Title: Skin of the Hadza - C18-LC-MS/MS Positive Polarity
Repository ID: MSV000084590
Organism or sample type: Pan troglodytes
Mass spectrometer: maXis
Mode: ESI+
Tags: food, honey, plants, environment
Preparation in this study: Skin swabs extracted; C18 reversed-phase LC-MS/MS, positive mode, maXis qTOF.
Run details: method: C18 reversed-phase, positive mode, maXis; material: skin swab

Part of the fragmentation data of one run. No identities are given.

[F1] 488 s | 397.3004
# ProductMz	intensity
106.0697	196
146.0573	203
249.2310	199
266.0923	177
287.2031	210
295.1758	210
312.3159	207
321.3221	207
337.0925	196
349.2426	207
350.3411	321
367.2134	170
368.3878	196
369.2011	203
374.8690	203
395.3608	162
395.4089	192
397.3004	1000

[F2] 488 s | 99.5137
# ProductMz	intensity
78.9980	355
88.0249	284
96.1215	25
97.0113	1000

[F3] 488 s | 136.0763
# ProductMz	intensity
109.8919	49
116.9720	520
136.0767	1000

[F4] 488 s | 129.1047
# ProductMz	intensity
128.0584	158
128.0854	144
128.1214	230
129.1058	1000
129.1497	36

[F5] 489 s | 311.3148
# ProductMz	intensity
81.0737	336
93.0682	329
100.0814	357
105.0322	392
154.1267	350
155.1057	385
204.1430	357
211.1072	280
225.0906	350
226.9558	259
240.1320	287
254.1457	476
271.2679	1000
276.0897	399
289.2811	308
293.1235	287
309.2461	469
311.3170	839

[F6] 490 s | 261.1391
# ProductMz	intensity
112.1213	203
124.1233	198
188.0822	125
188.1068	137
194.0152	122
217.1335	105
241.0339	15
245.2128	15
261.1376	1000

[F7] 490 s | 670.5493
# ProductMz	intensity
89.0656	650
118.0893	625
133.0885	962
162.0844	775
239.2531	700
241.1389	725
247.2219	638
281.1457	625
282.1567	612
302.7201	650
311.2055	663
341.1849	750
373.2799	638
420.3501	725
490.8633	688
549.0056	775
646.5994	625
654.5663	1000

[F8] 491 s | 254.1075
# ProductMz	intensity
87.0450	333
96.9698	33
172.1027	1000
173.1055	593
189.0186	120
189.9902	280
195.1911	247
206.1632	33
209.1313	260
211.2326	420
214.1263	280
233.1449	353
239.1792	400
252.1731	327
254.1087	493

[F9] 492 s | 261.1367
# ProductMz	intensity
80.9557	220
103.0711	57
109.1014	137
119.0542	208
163.1129	73
174.1173	188
177.1315	182
187.1227	188
189.1243	128
203.1190	141
204.1404	61
237.8945	99
246.0186	115
261.1379	1000

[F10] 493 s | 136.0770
# ProductMz	intensity
109.0765	211
117.9634	113
118.9718	188
136.0764	1000

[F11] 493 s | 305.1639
# ProductMz	intensity
113.0643	216
117.9353	24
121.0103	207
132.1496	24
163.9112	192
192.1384	207
234.9048	202
235.1334	207
248.1030	221
249.1375	298
262.8338	188
282.2688	144
287.1162	101
303.1476	163
305.1650	1000

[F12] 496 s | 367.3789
# ProductMz	intensity
95.0868	380
111.1191	353
112.1169	373
133.9916	333
183.0847	393
215.1862	413
277.3078	367
293.1961	440
316.3219	340
322.3690	460
325.7584	353
350.3591	453
351.3395	653
354.2336	327
365.1443	407
365.3652	727
365.6893	413
367.3805	1000
